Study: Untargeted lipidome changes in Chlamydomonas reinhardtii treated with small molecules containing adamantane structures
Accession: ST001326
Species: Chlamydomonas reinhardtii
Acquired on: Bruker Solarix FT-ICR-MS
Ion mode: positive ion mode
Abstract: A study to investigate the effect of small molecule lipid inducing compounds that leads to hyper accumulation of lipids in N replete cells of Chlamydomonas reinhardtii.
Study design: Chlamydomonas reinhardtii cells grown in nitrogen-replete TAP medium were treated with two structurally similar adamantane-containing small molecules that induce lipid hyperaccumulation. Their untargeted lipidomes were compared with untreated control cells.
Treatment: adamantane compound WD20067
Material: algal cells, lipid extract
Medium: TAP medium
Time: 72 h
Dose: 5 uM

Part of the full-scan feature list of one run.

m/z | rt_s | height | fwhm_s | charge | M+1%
1923.971 | 2340 | 3.0e6 | 13 | - | -
1944.844 | 2340 | 2.8e6 | 11 | - | -
647.457 | 2344 | 2.1e6 | 8 | - | -
646.913 | 2347 | 2.1e6 | 4 | - | -
647.851 | 2347 | 1.9e6 | 3 | - | -
1928.095 | 2348 | 4.5e6 | 41 | - | -
1944.858 | 2352 | 3.0e6 | 15 | - | -
663.412 | 2355 | 1.8e6 | 9 | - | -
1940.640 | 2356 | 4.7e6 | 21 | - | -
647.772 | 2356 | 1.9e6 | 5 | - | -
646.839 | 2357 | 1.9e6 | 6 | - | -
1944.805 | 2367 | 3.0e6 | 26 | - | -
1932.183 | 2368 | 5.3e6 | 7 | - | -
646.569 | 2372 | 2.4e6 | 7 | - | -
1923.940 | 2381 | 3.0e6 | 28 | - | -
647.096 | 2382 | 2.0e6 | 5 | - | -
1944.763 | 2383 | 3.0e6 | 9 | - | -
1932.190 | 2384 | 5.1e6 | 9 | - | -
647.134 | 2386 | 2.5e6 | 3 | - | -
1932.158 | 2387 | 5.2e6 | 7 | - | -
738.581 | 2387 | 1.9e6 | 10 | - | -
647.086 | 2388 | 1.9e6 | 4 | - | -
646.990 | 2390 | 2.2e6 | 4 | - | -
647.021 | 2393 | 2.0e6 | 7 | - | -
1936.409 | 2394 | 5.6e6 | 3 | - | -
1944.809 | 2394 | 2.8e6 | 3 | - | -
1928.079 | 2395 | 4.2e6 | 3 | - | -
1923.940 | 2395 | 2.9e6 | 3 | - | -
647.105 | 2398 | 2.8e6 | 5 | - | -
646.639 | 2398 | 2.2e6 | 6 | - | -
1936.411 | 2400 | 5.7e6 | 11 | - | -
1940.605 | 2403 | 4.6e6 | 11 | - | -
1944.813 | 2406 | 2.9e6 | 11 | - | -
1928.079 | 2407 | 4.2e6 | 13 | - | -
647.162 | 2408 | 2.4e6 | 5 | - | -
647.023 | 2410 | 2.3e6 | 3 | - | -
1928.044 | 2414 | 4.2e6 | 16 | - | -
1936.370 | 2419 | 5.6e6 | 10 | - | -
1944.771 | 2420 | 2.8e6 | 11 | - | -
647.042 | 2422 | 2.8e6 | 6 | - | -
646.576 | 2422 | 2.2e6 | 5 | - | -
647.512 | 2422 | 2.1e6 | 9 | - | -
1936.360 | 2430 | 5.8e6 | 19 | - | -
1932.196 | 2430 | 5.2e6 | 29 | - | -
1923.899 | 2430 | 3.0e6 | 33 | - | -
1944.760 | 2434 | 3.0e6 | 22 | - | -
646.637 | 2438 | 2.0e6 | 3 | - | -
647.124 | 2439 | 2.1e6 | 4 | - | -
1932.160 | 2440 | 5.2e6 | 16 | - | -
1928.029 | 2441 | 4.3e6 | 21 | - | -
646.987 | 2448 | 2.7e6 | 7 | - | -
646.520 | 2448 | 2.2e6 | 5 | - | -
647.453 | 2448 | 2.1e6 | 2 | - | -
1936.354 | 2449 | 5.6e6 | 11 | - | -
646.480 | 2452 | 1.9e6 | 4 | - | -
647.416 | 2452 | 1.9e6 | 6 | - | -
1936.379 | 2456 | 5.6e6 | 8 | - | -
646.921 | 2456 | 2.1e6 | 5 | - | -
1928.050 | 2457 | 4.2e6 | 8 | - | -
1932.205 | 2460 | 5.1e6 | 8 | - | -
647.428 | 2461 | 2.1e6 | 7 | - | -
646.985 | 2462 | 2.6e6 | 9 | - | -
1944.772 | 2462 | 3.0e6 | 13 | - | -
647.008 | 2464 | 2.8e6 | 3 | - | -
647.476 | 2464 | 2.2e6 | 6 | - | -
646.540 | 2464 | 2.1e6 | 3 | - | -
1923.879 | 2465 | 3.0e6 | 6 | - | -
1927.990 | 2466 | 4.4e6 | 8 | - | -
1944.722 | 2467 | 2.9e6 | 8 | - | -
1940.518 | 2474 | 4.5e6 | 27 | - | -
647.110 | 2476 | 2.3e6 | 6 | - | -
647.580 | 2476 | 1.9e6 | 5 | - | -
1923.862 | 2481 | 3.0e6 | 36 | - | -
646.507 | 2483 | 2.1e6 | 5 | - | -
1936.328 | 2484 | 5.8e6 | 36 | - | -
646.998 | 2484 | 1.9e6 | 9 | - | -
646.949 | 2487 | 2.5e6 | 4 | - | -
647.415 | 2487 | 1.9e6 | 6 | - | -
647.008 | 2489 | 2.7e6 | 9 | - | -
646.542 | 2489 | 2.3e6 | 9 | - | -
647.471 | 2489 | 2.0e6 | 9 | - | -
647.458 | 2496 | 1.9e6 | 15 | - | -
647.018 | 2498 | 2.3e6 | 6 | - | -
646.977 | 2499 | 1.8e6 | 6 | - | -
646.961 | 2499 | 1.8e6 | 5 | - | -
647.521 | 2503 | 1.9e6 | 9 | - | -
647.100 | 2504 | 2.2e6 | 4 | - | -
647.569 | 2504 | 1.9e6 | 3 | - | -
1944.730 | 2507 | 3.0e6 | 36 | - | -
1932.154 | 2507 | 5.3e6 | 36 | - | -
1944.773 | 2511 | 3.0e6 | 5 | - | -
1923.906 | 2511 | 2.9e6 | 5 | - | -
1936.372 | 2512 | 5.5e6 | 5 | - | -
1932.199 | 2513 | 5.1e6 | 5 | - | -
647.727 | 2516 | 1.8e6 | 5 | - | -
1940.530 | 2518 | 4.6e6 | 6 | - | -
1936.317 | 2527 | 5.8e6 | 11 | - | -
1932.144 | 2527 | 5.2e6 | 11 | - | -
1940.557 | 2527 | 4.6e6 | 8 | - | -
1940.509 | 2529 | 4.8e6 | 11 | - | -
1928.036 | 2531 | 4.2e6 | 8 | - | -
1923.900 | 2531 | 2.9e6 | 8 | - | -
1932.204 | 2534 | 5.1e6 | 5 | - | -
1936.372 | 2537 | 5.5e6 | 8 | - | -
1928.034 | 2537 | 4.2e6 | 18 | - | -
646.889 | 2537 | 1.9e6 | 4 | - | -
646.954 | 2539 | 2.2e6 | 5 | - | -
646.939 | 2540 | 1.9e6 | 8 | - | -
1936.339 | 2544 | 5.8e6 | 11 | - | -
1944.743 | 2546 | 2.9e6 | 11 | - | -
1923.909 | 2550 | 2.9e6 | 7 | - | -
1940.570 | 2551 | 4.4e6 | 7 | - | -
647.436 | 2554 | 2.0e6 | 6 | - | -
646.863 | 2555 | 2.1e6 | 4 | - | -
1944.733 | 2558 | 2.9e6 | 6 | - | -
1923.891 | 2559 | 3.1e6 | 23 | - | -
646.988 | 2559 | 2.6e6 | 4 | - | -
1928.027 | 2561 | 4.3e6 | 23 | - | -
1940.545 | 2563 | 4.7e6 | 28 | - | -
1944.757 | 2563 | 3.0e6 | 23 | - | -
647.394 | 2565 | 2.3e6 | 3 | - | -
646.929 | 2565 | 2.8e6 | 10 | - | -
646.462 | 2565 | 2.2e6 | 7 | - | -
1936.355 | 2575 | 5.7e6 | 23 | - | -
646.929 | 2576 | 1.8e6 | 3 | - | -
646.980 | 2579 | 2.7e6 | 9 | - | -
1923.896 | 2583 | 2.9e6 | 7 | - | -
646.955 | 2583 | 2.5e6 | 6 | - | -
647.424 | 2583 | 1.9e6 | 6 | - | -
1932.189 | 2584 | 5.0e6 | 7 | - | -
646.491 | 2584 | 1.9e6 | 9 | - | -
1944.764 | 2586 | 2.9e6 | 7 | - | -
1940.551 | 2587 | 4.5e6 | 7 | - | -
1928.029 | 2587 | 4.4e6 | 8 | - | -
647.010 | 2587 | 2.0e6 | 5 | - | -
647.031 | 2589 | 1.9e6 | 8 | - | -
1936.376 | 2593 | 5.6e6 | 6 | - | -
646.454 | 2593 | 2.1e6 | 5 | - | -
647.429 | 2594 | 1.9e6 | 11 | - | -
646.899 | 2596 | 2.9e6 | 7 | - | -
1932.198 | 2597 | 5.1e6 | 6 | - | -
1940.563 | 2597 | 4.6e6 | 6 | - | -
1928.043 | 2597 | 4.3e6 | 6 | - | -
1923.905 | 2597 | 3.0e6 | 6 | - | -
1936.401 | 2599 | 5.8e6 | 6 | - | -
1940.593 | 2600 | 4.7e6 | 7 | - | -
1944.802 | 2600 | 2.9e6 | 7 | - | -
1928.072 | 2601 | 4.2e6 | 7 | - | -
1932.228 | 2601 | 5.1e6 | 7 | - | -
646.984 | 2606 | 2.3e6 | 3 | - | -
646.517 | 2606 | 1.9e6 | 4 | - | -
1923.912 | 2608 | 3.1e6 | 21 | - | -
647.413 | 2608 | 2.2e6 | 5 | - | -
646.945 | 2610 | 2.8e6 | 5 | - | -
646.478 | 2610 | 2.1e6 | 5 | - | -
1932.169 | 2614 | 5.2e6 | 7 | - | -
1936.378 | 2621 | 5.7e6 | 21 | - | -
1932.205 | 2621 | 5.2e6 | 21 | - | -
1940.570 | 2621 | 4.8e6 | 21 | - | -
647.048 | 2629 | 2.4e6 | 3 | - | -
1944.807 | 2631 | 3.1e6 | 7 | - | -
647.008 | 2632 | 2.4e6 | 9 | - | -
1932.190 | 2632 | 5.0e6 | 4 | - | -
1923.903 | 2632 | 2.9e6 | 5 | - | -
646.531 | 2642 | 2.7e6 | 2 | - | -
1928.068 | 2643 | 4.3e6 | 19 | - | -
1928.092 | 2647 | 4.3e6 | 9 | - | -
1940.598 | 2651 | 4.6e6 | 29 | - | -
646.424 | 2652 | 2.5e6 | 3 | - | -
1944.827 | 2653 | 2.9e6 | 9 | - | -
1923.978 | 2662 | 2.9e6 | 3 | - | -
1928.111 | 2663 | 4.3e6 | 3 | - | -
1923.955 | 2669 | 3.0e6 | 19 | - | -
1932.217 | 2675 | 5.5e6 | 7 | - | -
1940.582 | 2675 | 4.7e6 | 7 | - | -
1928.061 | 2675 | 4.3e6 | 7 | - | -
1944.793 | 2675 | 2.9e6 | 7 | - | -
1936.418 | 2681 | 5.6e6 | 49 | - | -
647.152 | 2682 | 1.9e6 | 5 | - | -
1944.871 | 2686 | 2.9e6 | 17 | - | -
1932.270 | 2686 | 5.4e6 | 12 | - | -
1928.113 | 2686 | 4.3e6 | 9 | - | -
1944.829 | 2686 | 3.1e6 | 33 | - | -
647.183 | 2687 | 2.1e6 | 5 | - | -
1936.445 | 2688 | 5.8e6 | 9 | - | -
1932.299 | 2688 | 5.0e6 | 10 | - | -
1940.658 | 2690 | 4.6e6 | 10 | - | -
1940.638 | 2690 | 4.8e6 | 9 | - | -
1928.093 | 2694 | 4.5e6 | 7 | - | -
647.107 | 2694 | 2.4e6 | 9 | - | -
647.574 | 2694 | 2.0e6 | 11 | - | -
1923.999 | 2695 | 3.0e6 | 13 | - | -
1944.829 | 2696 | 3.0e6 | 5 | - | -
647.526 | 2698 | 1.9e6 | 4 | - | -
647.075 | 2702 | 2.6e6 | 6 | - | -
1928.109 | 2704 | 4.3e6 | 5 | - | -
647.109 | 2706 | 2.7e6 | 5 | - | -
1940.605 | 2708 | 4.6e6 | 15 | - | -
1932.243 | 2715 | 5.1e6 | 15 | - | -
647.503 | 2720 | 2.2e6 | 5 | - | -
